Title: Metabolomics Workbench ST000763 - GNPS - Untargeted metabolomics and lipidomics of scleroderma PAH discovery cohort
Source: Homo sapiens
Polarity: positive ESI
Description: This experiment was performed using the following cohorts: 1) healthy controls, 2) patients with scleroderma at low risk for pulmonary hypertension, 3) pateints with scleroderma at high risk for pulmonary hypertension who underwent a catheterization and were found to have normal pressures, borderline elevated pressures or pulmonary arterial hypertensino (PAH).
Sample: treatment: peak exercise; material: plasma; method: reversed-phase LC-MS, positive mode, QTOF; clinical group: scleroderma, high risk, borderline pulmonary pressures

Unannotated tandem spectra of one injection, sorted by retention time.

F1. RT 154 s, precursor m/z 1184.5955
strong (>30%): 531.2749 1184.6031
medium (5-30%): 397.2024 548.3018 637.3070
weak (<5%): 119.0858 263.1291 307.1183 411.1803 654.3344

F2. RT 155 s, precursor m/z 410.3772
strong (>30%): 195.1209 196.1273 197.1258 309.2153 393.3491 410.3713
medium (5-30%): 89.0595 91.0640 133.0888 134.0883

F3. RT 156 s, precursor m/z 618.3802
strong (>30%): 88.1130 618.3754
medium (5-30%): 531.2704
weak (<5%): 88.0785 119.0844 263.1259 337.2338 338.2362 339.2535 340.2523

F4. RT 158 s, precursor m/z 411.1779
strong (>30%): 133.0664 411.1786
medium (5-30%): 105.0754 277.1080 310.2285 351.2120 369.2085
weak (<5%): 98.9769 243.1079 328.2322

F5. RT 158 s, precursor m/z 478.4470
strong (>30%): 88.1132 478.4445
medium (5-30%): 418.1939 442.3663 443.3433 460.3876 461.2406 461.3466
weak (<5%): 397.3054 415.3554

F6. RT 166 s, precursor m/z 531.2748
strong (>30%): 119.0861 531.2744
medium (5-30%): 133.0653 263.1273 307.1190 397.2017 411.1808
weak (<5%): 135.0812 235.1482 243.1021

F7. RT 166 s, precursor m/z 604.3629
strong (>30%): 604.3619
medium (5-30%): 74.0983 531.2736
weak (<5%): 88.1129 119.0880 263.1119 397.1909 411.1765

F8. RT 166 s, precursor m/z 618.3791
strong (>30%): 88.1133 618.3759
medium (5-30%): 531.2703
weak (<5%): 88.0757 119.0869 616.4233

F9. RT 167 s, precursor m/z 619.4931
strong (>30%): 619.4902
medium (5-30%): 88.1131 339.2502
weak (<5%): 89.1161 532.2724

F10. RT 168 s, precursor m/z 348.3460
strong (>30%): 98.9841 313.2754 331.0028 348.3446
medium (5-30%): 113.0604 176.9900 252.9991 313.2082 331.2197 331.2608

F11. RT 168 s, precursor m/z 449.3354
strong (>30%): 59.0625 366.2171
medium (5-30%): 287.2412 366.1844 375.2828 413.3433 414.3002 431.3462 431.3916 432.3845

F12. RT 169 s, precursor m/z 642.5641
strong (>30%): 281.2464 642.5609
medium (5-30%): 245.2250 263.2362 299.2571 317.2686 362.2331 625.4862
weak (<5%): 343.3276 597.5037

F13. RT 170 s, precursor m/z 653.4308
strong (>30%): 219.1736 524.2777 653.4214
medium (5-30%): 163.1074 510.2992 580.2053 580.3446 593.3095 636.2891 636.3298

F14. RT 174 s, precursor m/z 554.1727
strong (>30%): 355.0688 371.1004
medium (5-30%): 207.0304 223.0619 266.9982 281.0500 297.0770 419.1879 420.1834 554.1775

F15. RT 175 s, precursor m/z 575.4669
strong (>30%): 433.1546 557.4542 575.4664
medium (5-30%): 279.1171 321.0330 335.1760 377.0920 433.3285 521.4304 539.4380

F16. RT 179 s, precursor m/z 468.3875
strong (>30%): 283.1785 405.3795 415.3564 433.3660 451.3838
medium (5-30%): 88.1111 133.0844 177.1069 195.1288 408.1859

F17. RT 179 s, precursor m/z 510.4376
strong (>30%): 493.4091 510.4315
medium (5-30%): 88.1100 133.0847 184.0742 283.1700 359.2281 475.4024
weak (<5%): 177.1191 267.1577

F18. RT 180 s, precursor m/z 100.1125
strong (>30%): 55.0568 83.0873 100.1142
medium (5-30%): 55.0855 59.0670
weak (<5%): 53.0398 54.8935 58.0671 58.0749 83.1119

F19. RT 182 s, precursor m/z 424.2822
strong (>30%): 424.2818
medium (5-30%): 133.0884 237.1526 239.1475 266.1523 323.2225 407.1859 407.3441 407.3640 422.2586

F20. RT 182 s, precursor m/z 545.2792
strong (>30%): 229.0003 435.1674 545.2852
medium (5-30%): 119.0860 133.0986 183.0419 379.0962 379.1188 397.1803 527.4191

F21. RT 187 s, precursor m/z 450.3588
strong (>30%): 59.0635 368.2863 390.2599
medium (5-30%): 104.9933 243.0245 316.2308 367.2843 433.1579 433.2785 433.3698

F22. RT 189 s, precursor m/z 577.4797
strong (>30%): 559.4721 577.4774
medium (5-30%): 405.3719 419.3883 447.3476 513.4601 541.4672
weak (<5%): 389.3400 463.3673 532.2678

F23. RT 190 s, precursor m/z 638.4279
strong (>30%): 638.4281
medium (5-30%): 59.0626 582.2396 621.3057
weak (<5%): 293.2176 526.1815 593.3559 593.3766 620.3983 636.3873

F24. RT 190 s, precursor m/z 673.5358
strong (>30%): 329.2424 673.5311
medium (5-30%): 367.2806 389.2631
weak (<5%): 315.2270 613.4982 615.4331

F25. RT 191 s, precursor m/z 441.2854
strong (>30%): 323.2247
medium (5-30%): 338.1988 340.1971 381.2655 383.2505
weak (<5%): 96.9224 381.1880 381.2885 383.3184

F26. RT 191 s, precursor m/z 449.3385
strong (>30%): 59.0630 367.2823 389.2642 449.3366
medium (5-30%): 104.9920 417.1635 432.3297
weak (<5%): 243.0214 315.2338 389.2333

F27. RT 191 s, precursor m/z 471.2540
strong (>30%): 471.2536
medium (5-30%): 328.2946 413.2670 436.2895
weak (<5%): 327.2929 418.3581 436.4112 454.2890

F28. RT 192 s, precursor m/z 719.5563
strong (>30%): 413.2619 719.5574
medium (5-30%): 329.2385 659.2815 659.3039
weak (<5%): 184.0699 328.3245 329.3327 391.2957 675.4856

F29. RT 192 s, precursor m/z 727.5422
strong (>30%): 667.5175
medium (5-30%): 309.2101 323.2247 383.2499 443.2682 607.4967 727.5391

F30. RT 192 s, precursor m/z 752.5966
strong (>30%): 221.1735 408.3065
medium (5-30%): 220.1642 250.1767 266.1720 362.3016 367.2777 391.2832 468.2229 752.6054

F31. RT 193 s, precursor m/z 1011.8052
strong (>30%): 667.5166 1011.8076
medium (5-30%): 309.2231 653.5091 727.5430 951.6240 951.7022
weak (<5%): 602.3557 635.4882 951.7371

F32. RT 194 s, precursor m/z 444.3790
strong (>30%): 59.0637 444.3797
medium (5-30%): 324.2299
weak (<5%): 315.1743 323.2250 384.2585 399.2535 409.3685 427.3063 427.3730

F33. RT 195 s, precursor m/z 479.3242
strong (>30%): 88.1133 479.3229
medium (5-30%): 59.0628 89.1168
weak (<5%): 88.0737 221.1691 392.2319 396.1916 396.2436 435.2934

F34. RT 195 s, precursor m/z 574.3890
strong (>30%): 515.3105 574.3857
medium (5-30%): 557.4570
weak (<5%): 104.1083 277.2144 279.2312 471.2812 530.2023 539.4407 556.4486

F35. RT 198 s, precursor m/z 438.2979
strong (>30%): 169.0251 421.2701
medium (5-30%): 112.9999 438.3004
weak (<5%): 149.0263 150.0264 239.1487 253.2506 393.2930 421.3571

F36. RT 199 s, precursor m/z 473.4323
strong (>30%): 413.2654
medium (5-30%): 59.0630 88.1129
weak (<5%): 102.1275 189.0176 301.1378 353.2166 353.2363 414.2664 415.2707

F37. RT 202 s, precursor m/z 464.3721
strong (>30%): 74.0981
medium (5-30%): 88.1109 207.0334 223.0639 341.0197 429.0837 447.0943 447.1122 447.3988
weak (<5%): 149.0209

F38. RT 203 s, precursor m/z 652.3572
strong (>30%): 652.3495
medium (5-30%): 88.1131
weak (<5%): 88.0785 414.2625

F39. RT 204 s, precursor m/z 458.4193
strong (>30%): 88.1130 398.2937 458.4149
medium (5-30%): 173.0420 293.2724 338.2517 423.3756 426.3707 441.3335 441.3627

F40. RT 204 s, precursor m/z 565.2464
strong (>30%): 565.2452
medium (5-30%): 271.2141 279.1131 453.1279 505.2939 509.1759 509.2000
weak (<5%): 241.0630 453.1448 505.2416

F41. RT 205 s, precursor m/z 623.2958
strong (>30%): 623.2980
medium (5-30%): 59.0626 563.2479
weak (<5%): 546.4990 560.4899 561.2035 561.2386 561.3339 563.1478 563.2751

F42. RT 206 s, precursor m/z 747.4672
strong (>30%): 506.1914 562.2527 618.3184 674.3793 747.4719
medium (5-30%): 276.0970 438.2064 544.2401 600.3044 730.4397

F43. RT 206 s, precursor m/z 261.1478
strong (>30%): 98.9765 140.0042 158.9925 159.0301
medium (5-30%): 99.9811 101.9560 141.0042 141.0427 160.0002 160.0349

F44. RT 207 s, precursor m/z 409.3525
strong (>30%): 149.0238 150.0265 392.2877 409.3478
medium (5-30%): 113.1316 167.0326 168.0366 262.1515 280.1608
weak (<5%): 279.1597

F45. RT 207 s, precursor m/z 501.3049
strong (>30%): 111.0952 323.2159 413.2724 501.2990
medium (5-30%): 111.0884 323.2299 367.1711 413.2574 418.1537 441.1348

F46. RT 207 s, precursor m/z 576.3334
strong (>30%): 531.2715 576.3286
medium (5-30%): 119.0857 133.0647 263.1262 397.1992 411.1826
weak (<5%): 235.1446 307.1187 558.4559

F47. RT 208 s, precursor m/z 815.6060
strong (>30%): 413.2661
medium (5-30%): 425.3212 797.5400
weak (<5%): 184.0685 425.2155 425.2708 691.7649 755.3359 755.3885 779.3507

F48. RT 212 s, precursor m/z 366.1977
strong (>30%): 88.1132 279.0923 366.1956
medium (5-30%): 201.0463 223.1081 283.1740 306.1955
weak (<5%): 84.0836 195.1143 282.1857

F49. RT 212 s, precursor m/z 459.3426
strong (>30%): 459.3416
weak (<5%): 59.0630 69.0466 69.0513 88.1196 95.0870 358.1805 399.2927 414.2726 417.2699

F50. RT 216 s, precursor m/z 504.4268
strong (>30%): 428.3652 446.3753 504.4272
medium (5-30%): 88.1125 114.0944 133.0628 165.0909 469.3469 487.2687
weak (<5%): 327.2878

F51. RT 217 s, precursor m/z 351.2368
strong (>30%): 351.2367
medium (5-30%): 112.0535 127.0892 196.1408 197.1226 264.1443 268.1288 268.1650 292.2361 309.1870

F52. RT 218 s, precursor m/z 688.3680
strong (>30%): 431.2315 551.2858 671.3398 688.3674
medium (5-30%): 105.0706 285.1703 391.2864 413.2230 503.3051 549.2659

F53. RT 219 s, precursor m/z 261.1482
strong (>30%): 98.9763
medium (5-30%): 99.9793 140.0023 141.0062 141.0359 158.9983 159.0309 159.9997 160.0350 201.1038

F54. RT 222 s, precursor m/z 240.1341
strong (>30%): 127.0850 240.1351
medium (5-30%): 84.0836 85.0405 149.0259 156.1177 180.9765 198.0955 198.1352 223.1185

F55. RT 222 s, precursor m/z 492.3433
strong (>30%): 102.1287
medium (5-30%): 363.1693 419.2350 475.2961 492.3383
weak (<5%): 60.0821 101.1148 229.0008 307.0967 411.0927

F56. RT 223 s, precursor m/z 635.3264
strong (>30%): 635.3212
medium (5-30%): 219.1732 467.1414 523.2052 579.2585
weak (<5%): 163.1120 215.1439 279.1161 335.1791 361.0899

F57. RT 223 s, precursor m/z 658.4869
strong (>30%): 658.4802
medium (5-30%): 177.0898 559.3057 598.4223
weak (<5%): 103.0383 133.0645 177.1028 267.1278 459.2549 557.1098

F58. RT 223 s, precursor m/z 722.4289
strong (>30%): 722.4282
medium (5-30%): 88.1136 607.4789
weak (<5%): 128.9519 315.1409 332.1569 617.1812 618.2458 662.3866 705.2173

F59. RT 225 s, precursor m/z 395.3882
strong (>30%): 395.3870
medium (5-30%): 59.0631 151.0295 151.1462 152.0266 191.1781 211.1035 294.1873 308.1968 377.3639

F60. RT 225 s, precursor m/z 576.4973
strong (>30%): 279.2310 559.4683 576.4932
medium (5-30%): 541.4577
weak (<5%): 119.0856 425.3484 475.3822 523.4443 531.2565 559.3789

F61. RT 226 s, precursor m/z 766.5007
strong (>30%): 766.4943
medium (5-30%): 184.0722
weak (<5%): 102.1272 386.1708 530.2507 530.2749 548.2463 710.3650 749.4987 764.0607

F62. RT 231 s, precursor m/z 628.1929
strong (>30%): 355.0698 371.1003 628.1926
medium (5-30%): 223.0628 266.9990 281.0508 297.0814 341.0194 429.0873 445.1200

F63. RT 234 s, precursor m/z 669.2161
strong (>30%): 669.2126
medium (5-30%): 59.0627 279.1084 652.3561
weak (<5%): 184.0759 219.1761 278.2085

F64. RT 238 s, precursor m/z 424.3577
strong (>30%): 239.1492 407.3411 424.3635
medium (5-30%): 88.1152 89.0600 133.0862 337.1877 337.2227 406.3109 407.3272

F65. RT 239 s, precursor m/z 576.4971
strong (>30%): 279.2310 559.4705 576.4930
medium (5-30%): 523.4484 541.4612
weak (<5%): 95.0874 137.1331 261.2208 375.3307 447.3466

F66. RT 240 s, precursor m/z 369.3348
strong (>30%): 324.3243 369.3398
medium (5-30%): 88.1169 127.0818 197.1329 240.1385 310.1730 351.3181 352.1903 352.2128

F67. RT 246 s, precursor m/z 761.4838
strong (>30%): 219.1737 761.4813
medium (5-30%): 744.4547
weak (<5%): 179.1060 203.1431 576.2675 632.3362 688.3948

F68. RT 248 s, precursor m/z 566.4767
strong (>30%): 369.3517
medium (5-30%): 88.1145 566.4717
weak (<5%): 147.1175 149.1323 161.1331 287.2727 531.4747 548.3916 549.4794

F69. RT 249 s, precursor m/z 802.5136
strong (>30%): 802.5149
medium (5-30%): 184.0686
weak (<5%): 59.0629 393.2934 411.3498 412.4111 742.4081 758.3742

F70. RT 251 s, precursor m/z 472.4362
strong (>30%): 352.2560 413.2641 414.2674
medium (5-30%): 102.1287 297.1789 351.2525 352.2751 399.2544 412.2696 413.2754

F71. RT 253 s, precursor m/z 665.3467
strong (>30%): 665.3480
medium (5-30%): 119.0857 133.0649 237.1641 279.1231 411.1795 545.2499
weak (<5%): 307.1191 429.1923 441.1903

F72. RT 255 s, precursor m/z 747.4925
strong (>30%): 219.1740 747.4943
medium (5-30%): 220.1776 221.1796 730.4710
weak (<5%): 163.1095 413.2633 475.2601 674.4136 685.4539

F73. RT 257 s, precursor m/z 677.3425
strong (>30%): 617.1774
medium (5-30%): 558.1649 616.1777 617.3986 617.4435 677.3349
weak (<5%): 59.0636 615.2225 616.1972 619.3867

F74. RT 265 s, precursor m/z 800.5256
strong (>30%): 782.5601
medium (5-30%): 184.0735 391.2827 392.2875 393.2847
weak (<5%): 59.0629 149.0242 185.0755 695.4851 740.3674

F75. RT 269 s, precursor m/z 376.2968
strong (>30%): 376.2935
medium (5-30%): 256.9600 293.2039 341.3086
weak (<5%): 249.1807 256.9698 315.9853 359.3100

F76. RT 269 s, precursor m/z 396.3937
strong (>30%): 59.0628 396.3933
medium (5-30%): 338.3398 379.3526
weak (<5%): 55.0550 321.3051 321.3217 351.3399

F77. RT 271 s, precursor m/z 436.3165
strong (>30%): 149.0222 391.2851 419.1658
medium (5-30%): 167.0351 261.1480 279.1596 376.2807 419.3193
weak (<5%): 113.1344 147.1176

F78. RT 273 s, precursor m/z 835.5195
strong (>30%): 219.1767 417.1589 418.1637 419.1619 593.2713 594.2742 650.3379 706.3806 762.4294 818.4966

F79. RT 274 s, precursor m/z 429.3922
strong (>30%): 109.1002 393.3701 411.3810
medium (5-30%): 67.0558 88.1157 127.1134 165.0903 267.2664 429.3974
weak (<5%): 383.3374

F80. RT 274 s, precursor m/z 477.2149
strong (>30%): 279.1147 335.1775 361.0966 417.1592
medium (5-30%): 215.1433 223.0523 271.2064 305.0342 477.2188
weak (<5%): 243.1748

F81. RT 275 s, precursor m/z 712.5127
strong (>30%): 712.5111
medium (5-30%): 88.1134
weak (<5%): 89.1154 621.3184 668.4269 694.3616

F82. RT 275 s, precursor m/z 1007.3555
strong (>30%): 895.2272 1007.3558
medium (5-30%): 951.2858
weak (<5%): 479.0817

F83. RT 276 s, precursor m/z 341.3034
strong (>30%): 85.0669 239.2361 265.0607 285.3009 341.3021
medium (5-30%): 152.0636 165.0724 229.0428 247.0513 284.3059

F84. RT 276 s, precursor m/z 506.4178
strong (>30%): 88.1132 506.4194
medium (5-30%): 321.0188 335.1671 377.0928 418.1541 433.1457 433.1636 489.2166
weak (<5%): 116.1492

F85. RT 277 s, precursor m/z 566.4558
strong (>30%): 566.4509
medium (5-30%): 510.1867
weak (<5%): 104.1087 184.0725 223.0517 224.0550 414.3316 432.3358 454.1195 509.1935

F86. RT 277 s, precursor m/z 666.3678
strong (>30%): 621.3089 666.3665
medium (5-30%): 509.1830 565.2469
weak (<5%): 223.0524 271.2044 279.1131 335.1763 433.1514 453.1202

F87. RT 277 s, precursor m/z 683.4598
strong (>30%): 623.3146
medium (5-30%): 510.1884 511.1910 566.2491 567.2525 622.3088
weak (<5%): 336.1799 509.1855 621.3134 624.4338

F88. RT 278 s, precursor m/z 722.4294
strong (>30%): 102.1290 621.3082 722.4258
weak (<5%): 60.0834 101.1088 433.1527 453.1209 509.1853 565.2480 720.1283

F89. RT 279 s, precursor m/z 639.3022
strong (>30%): 510.1874 566.2493 622.3112
medium (5-30%): 279.1153 335.1778 336.1816 453.1227 454.1264 509.1844 565.2474

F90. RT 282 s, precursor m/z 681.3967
strong (>30%): 509.1838 565.2466 621.3071
medium (5-30%): 223.0518 271.2060 279.1151 335.1771 453.1217
weak (<5%): 215.1428 622.3152

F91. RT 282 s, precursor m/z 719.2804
strong (>30%): 719.2762
medium (5-30%): 184.0725
weak (<5%): 99.0931 325.0845 367.0958 463.3275 547.1237 659.2457 677.2600 701.5512

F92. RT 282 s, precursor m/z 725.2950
strong (>30%): 643.2885 684.2310 725.2920
weak (<5%): 102.1296 103.1302 622.3101 623.3120 624.3163 668.1925

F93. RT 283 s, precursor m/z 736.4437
strong (>30%): 116.1443 736.4398
medium (5-30%): 621.3156 623.3132
weak (<5%): 74.0991 115.0879 116.1015 184.0719 433.1409 509.1619

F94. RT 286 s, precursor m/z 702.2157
strong (>30%): 355.0696 371.1007 429.0876 445.1184 644.2947 702.2120
medium (5-30%): 223.0635 281.0514 341.0178 667.1744

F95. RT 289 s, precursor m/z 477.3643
strong (>30%): 59.0636 417.1563 477.3687
medium (5-30%): 223.0530 271.2057 279.1143 335.1796 361.0975
weak (<5%): 215.1448 445.3620

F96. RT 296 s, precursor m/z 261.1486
strong (>30%): 98.9766 141.0440 201.1095
medium (5-30%): 99.9779 140.0017 141.0046 159.0310 160.0038 201.0594 201.1266

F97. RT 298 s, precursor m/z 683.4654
strong (>30%): 683.4623
medium (5-30%): 59.0614 567.2540 622.3183 623.3112 623.4094 623.4220 629.2835 642.2597
weak (<5%): 355.3573

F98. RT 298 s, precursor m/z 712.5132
strong (>30%): 88.1143 529.4047 695.5033
medium (5-30%): 59.0619 621.3117

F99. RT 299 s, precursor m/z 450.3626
strong (>30%): 59.0630 433.3315
medium (5-30%): 60.0674 60.0834 85.1015 149.0235 289.1780 307.2068 391.2849 415.3583

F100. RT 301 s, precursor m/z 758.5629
strong (>30%): 698.5287 758.5619
medium (5-30%): 184.0724 639.4503
weak (<5%): 514.4564 515.4645 638.4478 675.5466 697.5248 706.5140
